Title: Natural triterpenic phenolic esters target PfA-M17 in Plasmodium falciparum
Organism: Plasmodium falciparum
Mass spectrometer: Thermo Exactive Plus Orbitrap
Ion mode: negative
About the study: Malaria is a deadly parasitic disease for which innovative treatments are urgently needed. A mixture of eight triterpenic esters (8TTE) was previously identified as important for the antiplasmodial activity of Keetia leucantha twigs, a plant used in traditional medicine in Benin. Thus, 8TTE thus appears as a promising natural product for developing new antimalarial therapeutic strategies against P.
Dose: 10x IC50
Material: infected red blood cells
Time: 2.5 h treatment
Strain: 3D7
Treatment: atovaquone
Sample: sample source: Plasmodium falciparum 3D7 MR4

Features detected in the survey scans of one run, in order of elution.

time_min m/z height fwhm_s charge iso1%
0.03 141.017 5.1e6 6 - -
0.10 141.017 4.5e6 2 - -
0.13 96.970 1.5e6 9 - -
0.17 155.002 8.1e5 2 - -
0.20 141.017 4.5e6 4 - -
0.20 155.002 8.6e5 41 - -
0.24 96.970 1.2e6 3 - -
0.26 141.017 4.3e6 2 - -
0.34 141.017 4.6e6 6 - -
0.34 217.003 2.6e6 45 - -
0.37 232.975 5.5e5 41 - -
0.39 174.956 2.4e6 3 - -
0.40 141.017 4.5e6 4 - -
0.42 119.035 5.7e5 14 - -
0.43 116.929 1.2e6 4 - -
0.47 96.970 1.4e6 12 - -
0.63 119.035 5.8e5 9 - -
0.64 96.970 1.3e6 2 - -
0.66 116.928 1.4e6 7 - -
0.74 174.956 2.1e6 11 - -
0.76 116.928 1.6e6 5 - -
0.80 202.026 3.2e6 2 1 1
0.80 116.928 1.5e6 4 - -
0.80 96.969 9.8e5 4 - -
0.82 236.992 1.1e6 4 1 3
0.82 176.981 5.4e5 4 1 5
0.83 343.037 4.7e6 4 1 30
0.84 425.040 5.8e5 4 1 26
0.85 145.098 7.6e5 2 - -
0.85 119.035 6.4e5 10 - -
0.85 507.043 5.2e5 3 1 34
0.86 202.028 8.1e5 3 - -
0.86 169.048 7.1e5 2 - -
0.86 284.029 5.4e5 6 1 32
0.87 365.031 3.3e6 6 1 13
0.87 447.034 2.6e6 6 1 17
0.88 145.098 8.9e5 9 - -
0.88 529.037 7.6e5 6 1 25
0.89 119.035 6.9e5 4 - -
0.95 158.989 9.4e5 6 - -
0.99 141.014 1.8e6 6 - -
1.02 116.928 5.2e5 5 - -
1.04 141.063 5.6e5 8 - -
1.05 158.989 1.2e6 6 - -
1.05 119.035 9.5e5 10 - -
1.06 140.970 8.1e5 5 - -
1.07 143.021 2.3e6 5 - -
1.08 145.098 1.1e6 5 - -
1.10 223.014 1.3e6 8 - -
1.10 119.035 1.0e6 3 - -
1.11 305.030 7.3e5 9 - -
1.13 141.062 6.9e5 3 - -
1.14 141.012 1.2e6 13 1 6
1.15 143.021 3.9e6 5 - -
1.15 141.029 9.7e5 2 - -
1.16 201.025 2.1e6 10 - -
1.16 119.035 1.1e6 3 - -
1.16 141.004 7.5e5 3 - -
1.16 463.008 6.8e5 22 1 22
1.16 140.779 5.6e5 3 - -
1.17 797.041 9.3e5 21 - -
1.17 305.014 8.6e5 13 - -
1.18 140.970 9.0e5 3 - -
1.19 141.064 9.2e5 2 - -
1.20 141.029 1.2e6 6 - -
1.20 169.048 2.0e6 15 1 8
1.20 156.987 5.5e5 7 - -
1.22 305.014 1.0e6 6 - -
1.23 158.989 3.5e6 7 - -
1.23 145.098 1.9e6 11 1 9
1.23 650.012 1.3e6 11 - -
1.24 731.012 4.0e6 13 1 20
1.24 227.101 2.0e6 9 - -
1.24 127.001 6.1e5 9 - -
1.24 251.051 5.4e5 20 1 9
1.25 715.038 3.5e6 14 1 20
1.25 746.986 1.9e6 10 1 20
1.25 598.954 7.3e5 7 - -
1.26 418.974 4.6e6 9 1 11
1.26 500.977 4.3e6 9 1 12
1.26 336.971 4.3e6 7 1 7
1.26 582.980 3.7e6 9 1 14
1.26 664.983 3.0e6 9 1 17
1.26 239.077 2.6e6 2 - -
1.26 169.048 2.3e6 3 - -
1.26 140.779 9.5e5 5 - -
1.26 254.968 8.6e5 8 - -
1.26 213.049 7.0e5 2 - -
1.26 680.957 6.8e5 8 - -
1.26 651.007 5.4e5 9 1 17
1.26 762.959 5.4e5 9 1 22
1.26 516.951 5.2e5 6 - -
1.27 131.046 1.5e6 2 - -
1.27 170.043 9.8e5 3 - -
1.28 145.061 2.8e6 2 - -
1.28 430.068 9.9e5 3 - -
1.28 88.040 8.1e5 2 - -
1.28 200.033 5.3e5 3 - -
1.28 512.071 5.2e5 3 - -
1.29 173.104 4.4e6 3 1 6
1.29 104.035 3.7e6 2 - -
1.29 266.062 2.4e6 3 1 9
1.29 348.065 1.9e6 3 1 13
1.29 255.107 1.7e6 3 1 11
1.29 318.068 1.4e6 3 1 10
1.29 320.034 6.8e5 3 - -
1.29 350.044 6.1e5 2 - -
1.30 213.049 3.7e6 3 1 6
1.30 200.054 3.7e6 2 - -
1.30 156.028 3.6e6 3 - -
1.30 263.097 3.2e6 2 - -
1.30 335.068 2.7e6 3 1 13
1.30 483.100 2.6e6 2 - -
1.30 118.051 2.4e6 2 - -
1.30 165.078 1.5e6 3 - -
1.30 309.068 1.5e6 2 - -
1.30 252.046 1.4e6 2 - -
1.30 268.041 1.3e6 3 - -
1.30 565.103 1.1e6 2 - -
1.30 417.071 1.1e6 2 - -
1.30 295.052 9.4e5 2 - -
1.30 499.074 9.3e5 2 - -
1.30 334.049 9.2e5 2 - -
1.30 238.031 8.4e5 2 - -
1.30 391.071 7.3e5 2 - -
1.31 130.051 3.5e6 2 - -
1.31 321.080 2.9e6 2 1 8
1.31 89.024 1.8e6 2 - -
1.31 161.045 1.8e6 3 - -
1.31 364.116 1.7e6 2 - -
1.31 405.142 1.6e6 2 - -
1.31 222.015 1.5e6 2 - -
1.31 334.125 1.4e6 2 - -
1.31 348.121 1.3e6 2 - -
1.31 113.024 9.8e5 2 - -
1.31 414.143 9.7e5 2 - -
1.31 334.105 8.4e5 2 - -
1.31 391.127 7.4e5 2 - -
1.31 141.092 6.7e5 2 - -
1.31 101.024 6.5e5 3 - -
1.31 324.083 6.1e5 2 - -
1.31 217.003 5.1e5 3 - -
1.32 284.098 4.6e6 2 - -
1.32 392.161 4.3e6 3 1 11
1.32 325.125 3.8e6 2 1 12
1.32 268.103 3.2e6 2 - -
1.32 311.109 1.6e6 2 - -
1.32 155.002 1.3e6 5 - -
1.32 378.131 1.3e6 2 - -
1.32 113.036 1.1e6 4 - -
1.32 127.051 1.1e6 2 - -
1.32 254.088 1.0e6 2 1 8
1.32 175.072 9.6e5 3 - -
1.32 215.103 8.0e5 2 - -
1.32 214.048 7.2e5 6 - -
1.32 513.145 6.8e5 3 - -
1.33 130.051 4.2e6 5 1 6
1.33 369.145 4.0e6 4 1 10
1.33 238.089 2.3e6 8 - -
1.33 333.079 1.9e6 4 1 10
1.34 185.093 8.6e5 5 1 9
1.34 236.572 5.7e5 2 2 45
1.35 119.035 2.3e6 3 - -
1.35 658.256 1.5e6 7 1 24
1.35 237.083 1.3e6 6 - -
1.35 713.288 1.1e6 5 1 26
1.35 616.209 8.2e5 6 1 20
1.36 237.065 7.1e5 4 - -
1.37 101.024 9.0e5 3 - -
1.37 286.081 5.3e5 13 - -
1.38 119.035 2.5e6 3 1 6
1.38 89.024 2.3e6 3 - -
1.38 161.045 2.0e6 3 1 8
1.38 113.024 1.3e6 8 1 6
1.38 143.035 1.2e6 7 1 7
1.38 419.170 7.5e5 7 1 22
1.39 130.051 3.0e6 5 - -
1.39 422.143 1.2e6 10 - -
1.39 477.176 8.7e5 7 1 14
1.39 561.176 6.2e5 11 1 20
1.39 114.056 5.5e5 4 - -
1.39 320.075 2.6e6 12 - -
1.39 161.045 1.9e6 2 1 8
1.39 328.128 6.7e5 11 1 16
1.40 88.040 3.1e6 8 - -
1.40 89.024 1.9e6 3 1 5
1.40 101.024 7.8e5 10 - -
1.41 130.062 8.0e5 6 1 7
1.42 119.035 2.2e6 7 - -
1.42 161.045 1.6e6 5 - -
1.42 281.031 9.4e5 14 - -
1.42 458.181 5.2e5 8 1 17
1.43 323.078 1.9e6 14 - -
1.43 215.033 6.0e5 6 - -
1.43 272.090 5.8e5 16 - -
1.44 116.928 6.1e5 5 - -
1.45 387.144 7.4e5 6 1 15
1.45 151.061 6.0e5 12 1 6
1.46 297.122 8.9e5 8 1 11
1.46 223.020 7.7e5 4 - -
1.47 104.035 1.2e6 6 - -
1.48 89.024 1.1e6 5 - -
1.48 217.119 6.4e5 3 - -
1.48 400.092 6.0e5 16 - -
1.49 294.119 1.6e6 8 1 12
1.49 653.282 7.4e5 5 1 28
1.49 425.146 6.4e5 14 - -
1.50 118.051 1.9e6 4 - -
1.50 237.088 1.8e6 5 - -
1.51 415.183 4.9e6 6 1 18
1.52 119.035 1.4e6 13 - -
1.52 96.970 5.2e5 7 - -
1.53 154.062 1.2e6 13 1 7
1.55 156.991 1.9e6 9 - -
1.56 187.109 5.2e5 8 1 10
1.58 116.928 1.1e6 8 - -
1.58 196.059 6.9e5 12 1 10
1.58 321.080 5.2e5 13 1 10
1.59 116.072 8.9e5 2 - -
1.60 222.015 1.8e6 10 - -
1.60 324.083 1.1e6 10 1 10
1.63 387.117 1.1e6 8 1 12
1.64 96.970 6.8e5 10 - -
1.66 296.135 2.4e6 6 1 13
1.66 299.137 1.5e6 6 1 10
1.66 116.928 1.3e6 5 - -
1.66 376.152 9.3e5 6 1 14
1.66 271.022 8.4e5 9 1 9
1.66 279.072 5.6e5 6 - -
1.67 211.001 1.2e6 9 1 7
1.68 255.132 4.9e6 5 1 11
1.69 214.049 9.4e5 7 1 8
1.69 337.136 7.7e5 5 1 14
1.70 128.072 7.9e5 2 - -
1.71 280.078 2.5e6 7 1 11
1.71 142.020 1.3e6 11 - -
1.71 362.081 9.4e5 7 1 11
1.72 116.928 1.6e6 6 - -
1.72 174.956 7.7e5 32 - -
1.74 156.991 3.4e6 12 - -
1.74 305.023 3.0e6 19 1 9
1.74 142.020 1.5e6 23 1 2
1.76 267.132 7.8e5 6 1 12
1.77 279.132 6.0e5 5 1 10
1.77 374.081 6.0e5 7 1 14
1.78 292.078 1.5e6 8 1 11
1.83 87.045 5.1e6 2 - -
1.84 156.991 3.5e6 11 1 5
1.84 387.026 8.9e5 17 - -
1.84 320.997 7.6e5 21 - -
1.84 238.994 7.2e5 27 1 8
1.85 179.056 8.3e5 20 - -
1.86 173.093 1.2e6 7 1 9
1.94 140.012 6.1e5 12 - -
1.98 253.086 3.5e6 4 1 9
2.04 409.099 2.0e6 14 - -
2.06 230.047 5.3e6 8 1 7
2.06 319.077 8.3e5 5 1 10
2.07 312.050 9.6e5 8 1 10
2.08 119.035 6.6e5 8 - -
2.10 142.020 9.1e5 2 - -
2.14 149.047 6.0e5 4 - -
2.17 116.929 2.4e6 2 - -
2.17 96.970 9.2e5 24 - -
2.20 116.928 2.3e6 26 - -
2.23 156.991 2.4e6 4 - -
2.28 217.119 9.3e5 14 1 10
2.29 116.929 2.4e6 3 - -
2.31 189.052 3.2e6 4 - -
2.34 333.049 9.2e5 5 1 13
2.36 260.089 6.3e5 7 1 10
2.38 308.125 5.4e5 4 1 15
2.39 217.003 1.2e6 29 - -
2.39 233.078 8.8e5 7 1 9
2.40 158.939 5.4e5 27 - -
2.44 271.055 1.1e6 8 1 9
2.48 246.073 1.1e6 7 1 9
2.48 96.970 9.1e5 18 - -
2.50 335.089 7.1e5 5 1 9
2.51 253.086 4.7e6 6 1 9
2.51 203.067 2.9e6 8 1 8
2.51 131.090 6.1e5 2 - -
2.51 119.035 5.9e5 17 - -
2.53 219.062 2.5e6 7 1 9
2.54 294.093 5.4e5 10 1 14
2.55 228.064 5.6e5 3 - -
2.55 213.094 5.2e5 3 - -
2.56 130.084 1.4e6 3 - -
2.56 174.956 1.4e6 37 - -
2.57 228.064 6.6e5 3 1 7
2.57 213.094 5.7e5 8 - -
2.59 226.075 1.1e6 6 1 10
2.59 96.970 8.6e5 4 - -
2.59 436.240 6.0e5 5 1 17
2.60 261.182 2.7e6 6 1 14
2.62 156.991 7.1e5 3 - -
2.64 141.017 5.3e6 7 - -
2.65 96.970 7.6e5 5 - -
2.65 156.991 7.5e5 5 - -
2.65 223.020 6.0e5 4 - -
2.67 128.035 2.6e6 2 - -
2.67 299.122 1.6e6 5 1 12
2.67 217.003 6.5e5 7 - -
2.67 117.929 5.2e5 13 - -
2.68 150.042 4.5e6 3 1 5
2.68 116.929 4.2e6 3 - -
2.68 102.056 6.2e5 2 - -
2.68 158.939 5.9e5 8 - -
2.69 168.028 7.8e5 3 1 7
2.70 150.042 2.7e6 2 1 9
2.70 228.049 1.9e6 6 1 8
2.70 160.935 8.4e5 3 - -
2.71 87.045 5.2e6 4 - -
2.71 116.928 4.4e6 13 - -
2.71 337.063 8.0e5 10 1 10
2.71 141.092 5.3e5 5 - -
2.72 160.935 9.4e5 9 - -
2.74 141.017 1.9e6 2 - -
2.75 87.045 5.2e6 5 - -
2.75 119.035 6.5e5 2 - -
2.75 96.970 5.2e5 7 - -
2.77 116.929 4.0e6 2 - -
2.77 245.971 1.7e6 5 - -
2.77 331.055 7.3e5 11 1 13
2.78 316.084 1.0e6 28 1 13
2.79 141.017 1.0e6 6 - -
2.80 119.035 6.3e5 2 - -
2.80 117.929 5.2e5 15 1 12
2.82 116.928 4.1e6 5 - -
2.82 183.970 8.0e5 22 - -
2.84 141.092 6.0e5 11 - -
2.85 102.056 3.9e6 4 - -
2.85 245.971 1.8e6 6 - -
2.85 96.969 6.2e5 4 - -
2.86 398.118 1.3e6 14 1 19
2.88 146.052 6.5e5 11 - -
2.89 146.027 8.7e5 9 1 9
2.89 119.035 8.3e5 11 - -
2.89 229.078 5.3e5 7 - -
2.90 146.094 2.1e6 3 1 7
2.90 145.997 2.0e6 5 1 7
2.90 146.033 1.9e6 3 1 7
2.90 129.039 1.7e6 5 - -
2.90 245.971 1.5e6 2 - -
2.90 229.088 5.1e5 7 - -
2.91 102.056 4.6e6 6 1 5
2.92 145.795 8.8e5 6 1 9
2.93 102.056 4.6e6 3 - -
2.93 245.971 1.6e6 3 - -
2.93 201.981 6.0e5 24 - -
2.95 116.928 2.7e6 3 - -
2.96 146.058 2.0e6 3 1 6
2.96 146.032 1.8e6 3 - -
2.97 102.056 3.5e6 5 - -
2.97 116.928 2.7e6 2 - -
2.97 146.094 1.5e6 4 - -
2.98 147.051 5.3e5 9 - -
2.99 245.971 1.5e6 8 1 7
2.99 135.031 7.2e5 2 - -
3.00 244.022 1.1e6 31 1 7
3.01 146.058 6.7e5 4 - -
3.02 135.031 3.7e6 3 - -
3.02 145.997 1.0e6 4 - -
3.03 116.928 2.8e6 12 - -
3.04 141.017 1.4e6 4 1 5
3.06 141.017 1.5e6 3 1 5
3.07 147.043 5.9e5 3 - -
3.08 87.045 4.8e6 6 - -
3.08 168.028 6.7e5 5 - -
3.09 102.056 1.0e6 3 - -
3.11 87.045 4.2e6 3 - -
3.11 116.929 2.9e6 3 - -
3.11 174.956 8.6e5 5 - -
3.12 160.935 6.1e5 4 - -
3.13 102.056 8.0e5 2 - -
3.15 168.028 9.6e5 5 - -
3.19 87.045 4.9e6 9 - -
3.20 228.049 2.5e6 17 1 8
3.20 168.028 1.1e6 9 - -
3.20 160.935 7.6e5 4 - -
3.20 289.115 6.0e5 11 1 9
3.22 141.017 4.4e6 11 - -
3.23 250.031 5.4e5 16 1 9
3.25 96.970 7.3e5 17 - -
3.26 87.045 5.0e6 3 - -
3.26 116.929 2.6e6 4 - -
3.28 87.045 5.1e6 5 - -
3.33 141.017 5.1e6 7 - -
3.33 373.209 2.2e6 7 1 18
3.33 156.991 7.0e5 24 - -
3.33 155.002 6.6e5 18 - -
3.35 96.970 8.1e5 4 - -
3.36 132.030 1.2e6 2 - -
3.37 87.045 5.3e6 4 - -
3.37 116.928 2.7e6 4 - -
3.38 141.017 5.2e6 6 1 5
3.38 223.020 7.2e5 19 1 7
3.40 87.045 5.1e6 3 - -
3.40 116.929 2.5e6 3 - -
3.40 217.003 1.6e6 26 1 8
